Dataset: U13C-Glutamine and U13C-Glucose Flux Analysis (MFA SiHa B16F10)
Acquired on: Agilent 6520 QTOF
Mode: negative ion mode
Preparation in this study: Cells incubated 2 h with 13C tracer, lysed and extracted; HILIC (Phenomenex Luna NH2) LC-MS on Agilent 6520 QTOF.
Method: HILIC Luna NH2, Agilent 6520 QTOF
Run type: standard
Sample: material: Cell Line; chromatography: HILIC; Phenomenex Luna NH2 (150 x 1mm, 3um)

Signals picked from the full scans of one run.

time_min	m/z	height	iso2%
3.32	467.303	1.4e3	-
3.33	513.306	9.5e2	-
3.33	332.270	8.4e2	-
3.35	250.145	1.3e3	-
3.35	253.022	8.8e2	-
3.35	527.324	8.6e2	-
3.35	571.347	7.7e2	-
3.37	557.336	7.2e2	-
3.37	254.908	7.2e2	-
3.38	377.235	1.8e3	-
3.38	437.255	1.3e3	-
3.40	411.240	1.5e3	-
3.40	469.282	1.3e3	-
3.40	483.299	1.3e3	-
3.40	464.270	1.0e3	-
3.40	254.904	9.5e2	-
3.40	467.155	7.3e2	-
3.42	441.249	1.2e3	-
3.42	409.237	1.1e3	-
3.42	499.294	7.3e2	-
3.43	485.283	7.9e2	-
3.45	194.935	1.8e3	-
3.47	397.228	1.7e3	-
3.48	363.220	1.3e3	-
3.48	350.205	1.0e3	-
3.48	390.814	7.8e2	-
3.48	138.019	7.6e2	-
3.48	485.276	7.3e2	-
3.50	283.069	1.1e3	-
3.52	194.937	1.8e3	-
3.52	251.131	9.4e2	-
3.52	439.114	8.6e2	-
3.52	239.068	8.4e2	-
3.55	361.188	7.7e2	-
3.55	653.302	7.2e2	-
3.62	256.235	9.2e2	-
3.63	335.189	1.1e3	-
3.63	121.029	1.0e3	-
3.65	442.133	1.2e3	-
3.65	499.149	1.2e3	-
3.65	183.012	8.6e2	-
3.67	272.101	1.1e3	-
3.67	199.169	8.5e2	-
3.70	485.137	9.6e2	-
3.73	290.062	8.1e2	-
3.73	390.305	7.7e2	-
3.75	205.158	8.6e2	-
3.77	285.047	1.1e3	-
3.78	198.956	7.6e2	-
3.80	307.160	1.1e3	-
3.80	291.101	7.3e2	-
3.82	186.972	9.6e2	-
3.83	345.103	9.0e2	-
3.83	549.319	8.1e2	-
3.83	444.134	7.8e2	-
3.83	257.047	7.7e2	-
3.85	427.132	7.2e2	-
3.90	241.216	9.0e2	-
3.90	409.238	7.5e2	-
3.93	407.155	1.1e3	-
3.95	465.170	1.8e3	-
3.95	291.096	7.3e2	-
4.02	272.100	1.0e3	-
4.02	312.047	9.9e2	-
4.03	292.890	1.3e3	-
4.03	337.310	1.3e3	-
4.05	205.157	7.7e2	-
4.05	327.026	7.4e2	-
4.10	345.092	8.7e2	-
4.12	286.104	8.0e2	-
4.12	290.060	7.5e2	-
4.12	263.006	7.3e2	-
4.15	309.279	1.4e3	-
4.15	215.033	1.1e3	-
4.17	177.040	1.8e3	-
4.17	254.961	8.1e2	-
4.18	325.310	1.2e3	-
4.20	297.278	1.4e3	-
4.22	274.053	1.0e3	-
4.22	466.175	8.1e2	-
4.22	266.152	8.0e2	-
4.22	444.137	7.8e2	-
4.25	186.973	1.0e3	-
4.25	290.063	8.4e2	-
4.25	1000.922	7.6e2	-
4.25	150.933	7.6e2	-
4.27	365.265	1.6e3	-
4.27	367.243	1.6e3	-
4.27	248.044	1.6e3	-
4.27	233.046	1.6e3	-
4.27	171.138	1.2e3	-
4.27	354.853	1.1e3	-
4.28	429.125	1.5e3	-
4.28	428.129	8.3e2	-
4.30	211.076	1.7e3	-
4.30	390.020	8.6e2	-
4.30	202.054	7.5e2	-
4.32	286.101	1.1e3	-
4.32	279.232	1.1e3	-
4.32	187.099	7.2e2	-
4.33	101.024	1.0e3	-
4.33	210.927	8.0e2	-
4.35	89.024	9.1e2	-
4.35	326.032	8.1e2	-
4.35	386.813	7.2e2	-
4.37	291.099	9.1e2	-
4.37	263.004	7.8e2	-
4.38	325.032	1.3e3	-
4.38	272.103	1.0e3	-
4.38	312.045	1.0e3	-
4.38	388.814	9.5e2	-
4.38	353.343	9.4e2	-
4.38	134.049	8.8e2	-
4.40	257.048	8.5e2	-
4.40	119.976	7.5e2	-
4.40	727.992	7.3e2	-
4.42	157.034	8.8e2	-
4.42	393.286	8.5e2	-
4.42	205.159	8.5e2	-
4.43	392.018	7.8e2	-
4.45	194.934	1.6e3	-
4.45	337.232	1.2e3	-
4.45	254.904	7.6e2	-
4.45	134.973	7.4e2	-
4.47	599.231	1.2e3	-
4.47	354.856	8.9e2	-
4.47	407.152	7.6e2	-
4.48	176.930	8.1e2	-
4.50	442.136	1.4e3	-
4.52	352.222	1.0e3	-
4.52	345.091	8.7e2	-
4.53	369.237	7.8e2	-
4.55	194.938	1.7e3	-
4.55	285.047	1.2e3	-
4.55	368.359	7.2e2	-
4.57	367.356	1.5e3	-
4.57	325.035	1.1e3	-
4.58	261.057	1.3e3	-
4.58	248.045	1.2e3	-
4.58	215.035	7.9e2	-
4.62	855.974	1.2e3	-
4.62	266.150	9.6e2	-
4.63	312.043	1.1e3	-
4.65	325.029	1.1e3	-
4.65	599.235	1.1e3	-
4.67	297.245	1.3e3	-
4.67	274.052	9.4e2	-
4.67	272.098	9.3e2	-
4.68	211.078	1.6e3	-
4.68	409.219	9.4e2	-
4.68	263.004	7.3e2	-
4.70	212.075	9.1e2	-
4.72	406.158	1.7e3	-
4.72	246.045	1.3e3	-
4.72	304.234	1.1e3	-
4.72	220.066	7.2e2	-
4.77	194.934	1.6e3	-
4.77	192.070	1.2e3	-
4.77	302.220	1.0e3	-
4.77	358.878	7.8e2	-
4.77	257.046	7.7e2	-
4.78	115.076	9.5e2	-
4.78	213.186	8.3e2	-
4.78	286.098	7.5e2	-
4.80	246.047	1.2e3	-
4.80	345.089	9.1e2	-
4.83	177.041	1.7e3	-
4.83	325.033	1.3e3	-
4.83	466.175	8.8e2	-
4.85	337.896	7.2e2	-
4.87	291.102	7.3e2	-
4.88	407.159	8.2e2	-
4.92	395.190	1.1e3	-
4.93	194.933	1.8e3	-
4.93	334.146	8.1e2	-
4.95	210.930	1.2e3	-
4.95	311.200	8.6e2	-
4.98	138.018	1.5e3	-
4.98	304.232	8.5e2	-
4.98	225.077	8.0e2	-
4.98	134.971	7.2e2	-
5.00	237.089	8.6e2	-
5.02	297.241	1.2e3	-
5.02	286.103	8.5e2	-
5.02	286.914	7.7e2	-
5.03	211.075	1.5e3	-
5.03	599.234	9.9e2	-
5.03	254.906	8.9e2	-
5.05	174.058	1.2e3	-
5.07	386.817	1.0e3	-
5.07	274.053	9.7e2	-
5.08	272.100	9.1e2	-
5.08	354.856	7.2e2	-
5.12	329.092	1.3e3	-
5.13	297.184	9.9e2	-
5.13	248.043	8.8e2	-
5.17	285.180	1.1e3	-
5.17	174.059	1.1e3	-
5.17	192.072	7.5e2	-
5.18	261.057	1.3e3	-
5.18	293.176	1.2e3	-
5.18	210.932	1.1e3	-
5.18	345.093	9.7e2	-
5.18	217.050	8.2e2	-
5.18	637.206	7.6e2	-
5.22	237.087	1.5e3	-
5.22	292.890	1.4e3	-
5.22	291.103	8.5e2	-
5.23	285.183	1.0e3	-
5.25	691.975	7.7e2	-
5.25	212.078	7.7e2	-
5.27	318.145	7.5e2	-
5.30	192.069	1.0e3	-
5.32	237.085	1.2e3	-
5.32	284.264	8.6e2	-
5.32	326.033	8.0e2	-
5.33	332.270	9.4e2	-
5.33	266.153	8.5e2	-
5.33	334.142	7.4e2	-
5.33	215.037	7.3e2	-
5.35	254.959	1.1e3	-
5.35	212.074	8.5e2	-
5.37	286.103	9.1e2	-
5.38	291.098	8.1e2	-
5.38	466.172	7.7e2	-
5.40	211.076	1.8e3	-
5.43	176.929	7.3e2	-
5.45	318.148	7.4e2	-
5.47	253.019	1.4e3	-
5.47	275.109	1.2e3	-
5.48	235.180	1.6e3	-
5.48	284.268	9.2e2	-
5.48	409.241	8.3e2	-
5.50	233.046	1.8e3	-
5.50	345.095	8.4e2	-
5.52	186.974	9.9e2	-
5.52	354.854	8.5e2	-
5.53	325.028	1.4e3	-
5.53	150.935	7.9e2	-
5.53	126.952	7.6e2	-
5.55	177.041	1.8e3	-
5.55	386.817	7.9e2	-
5.55	312.907	7.3e2	-
5.60	442.133	1.4e3	-
5.62	210.931	1.2e3	-
5.62	176.925	9.6e2	-
5.63	286.912	1.0e3	-
5.65	274.053	1.1e3	-
5.65	353.141	9.1e2	-
5.65	318.150	8.8e2	-
5.67	261.055	1.3e3	-
5.67	212.076	1.0e3	-
5.72	257.048	7.8e2	-
5.75	241.215	8.8e2	-
5.80	116.072	7.3e2	-
5.83	466.172	8.9e2	-
5.83	353.139	7.9e2	-
5.83	202.054	7.2e2	-
5.85	254.904	7.8e2	-
5.87	334.140	1.0e3	-
5.87	369.242	7.8e2	-
5.90	192.069	1.2e3	-
5.93	212.077	1.1e3	-
5.93	407.157	1.0e3	-
5.93	263.050	8.3e2	-
5.93	390.818	7.6e2	-
5.93	444.131	7.2e2	-
5.95	209.074	1.1e3	-
5.97	465.164	1.8e3	-
5.97	325.030	1.5e3	-
5.97	327.028	9.1e2	-
5.97	263.005	9.1e2	-
5.97	266.150	9.0e2	-
5.98	345.097	9.9e2	-
5.98	225.080	9.5e2	-
5.98	332.272	8.1e2	-
6.00	332.269	9.7e2	-
6.00	284.267	9.2e2	-
6.00	290.062	7.3e2	-
6.03	292.892	1.4e3	-
6.07	275.106	1.8e3	-
6.10	286.912	8.6e2	-
6.12	253.019	9.4e2	-
6.13	345.093	1.1e3	-
6.15	210.929	1.4e3	-
6.17	291.102	8.8e2	-
6.18	285.046	1.2e3	-
6.18	248.047	7.6e2	-
6.18	727.992	7.5e2	-
6.20	292.890	1.3e3	-
6.20	263.005	9.7e2	-
6.20	274.053	9.3e2	-
6.20	354.852	7.6e2	-
6.22	329.091	8.6e2	-
6.23	958.973	9.1e2	-
6.27	600.235	7.4e2	-
6.28	272.099	1.2e3	-
6.32	442.138	1.0e3	-
6.32	261.055	1.0e3	-
6.32	186.975	8.3e2	-
6.33	212.078	9.4e2	-
6.35	334.139	7.8e2	-
6.45	274.052	8.4e2	-
6.47	241.216	8.6e2	-
6.48	235.181	1.3e3	-
6.48	61.989	1.0e3	-
6.48	386.817	9.7e2	-
6.48	212.074	9.0e2	-
6.50	286.101	9.7e2	-
6.50	345.089	9.6e2	-
6.52	233.044	1.4e3	-
6.52	352.853	1.0e3	-
6.52	353.136	8.0e2	-
6.57	291.096	8.8e2	-
6.57	256.237	7.7e2	-
6.58	388.815	1.0e3	-
6.58	254.961	7.4e2	-
6.60	274.057	9.2e2	-
6.62	202.057	7.9e2	-
6.62	176.928	7.4e2	-
6.65	209.071	8.3e2	-
6.67	275.108	1.1e3	-
6.67	352.855	9.4e2	-
6.67	121.029	7.6e2	-
6.67	318.144	7.3e2	-
6.70	134.973	1.3e3	-
6.70	174.061	1.0e3	-
6.70	254.907	8.3e2	-
6.72	334.140	7.6e2	-
6.73	186.973	9.0e2	-
6.73	212.078	7.2e2	-
6.75	465.172	1.7e3	-
6.75	388.812	7.9e2	-
6.75	958.971	7.9e2	-
6.77	257.047	9.1e2	-
6.78	444.132	7.7e2	-
6.80	285.046	1.3e3	-
6.80	274.052	1.0e3	-
6.83	465.165	1.6e3	-
6.83	263.003	8.1e2	-
6.87	129.092	1.0e3	-
6.95	443.126	1.7e3	-
6.97	337.060	8.0e2	-
6.98	156.948	1.6e3	-
6.98	254.905	7.8e2	-
7.03	291.100	7.9e2	-
7.05	233.044	1.6e3	-
7.05	289.059	1.6e3	-
7.05	305.074	8.7e2	-
7.07	286.097	8.5e2	-
7.07	318.147	8.0e2	-
7.07	305.071	7.4e2	-
7.08	254.959	1.2e3	-
7.08	253.018	1.0e3	-
7.10	325.032	1.4e3	-
7.10	361.189	7.5e2	-
7.12	286.911	1.0e3	-
7.15	334.140	8.0e2	-
7.17	465.163	1.8e3	-
7.17	332.270	9.6e2	-
7.18	288.069	7.8e2	-
7.20	571.495	9.3e2	-
7.20	266.150	9.0e2	-
7.20	176.926	8.0e2	-
7.22	205.160	8.1e2	-
7.22	409.244	7.7e2	-
7.23	274.054	1.1e3	-
7.23	386.819	9.0e2	-
7.25	253.021	1.1e3	-
7.25	202.052	8.7e2	-
7.25	354.853	8.1e2	-
7.25	435.083	7.8e2	-
7.30	174.058	1.1e3	-
7.30	291.095	7.3e2	-
7.35	393.291	7.4e2	-
7.37	345.091	8.4e2	-
7.37	174.056	8.3e2	-
7.38	209.068	1.2e3	-
7.38	352.855	9.6e2	-
7.38	176.927	9.1e2	-
7.38	61.989	7.4e2	-
7.45	272.102	1.3e3	-
7.45	334.147	8.7e2	-
7.45	248.044	7.8e2	-
7.47	199.169	9.3e2	-
7.48	177.037	1.3e3	-
7.52	388.815	7.9e2	-
7.52	571.496	7.6e2	-
7.53	261.057	1.7e3	-
7.53	1176.237	8.0e2	-
7.53	939.991	7.9e2	-
7.53	352.850	7.6e2	-
7.53	326.030	7.4e2	-
7.55	967.999	1.4e3	-
7.55	210.931	1.2e3	-
7.55	334.142	8.5e2	-
7.58	192.069	1.2e3	-
7.58	691.976	9.9e2	-
7.60	215.034	7.3e2	-
7.62	465.168	1.7e3	-
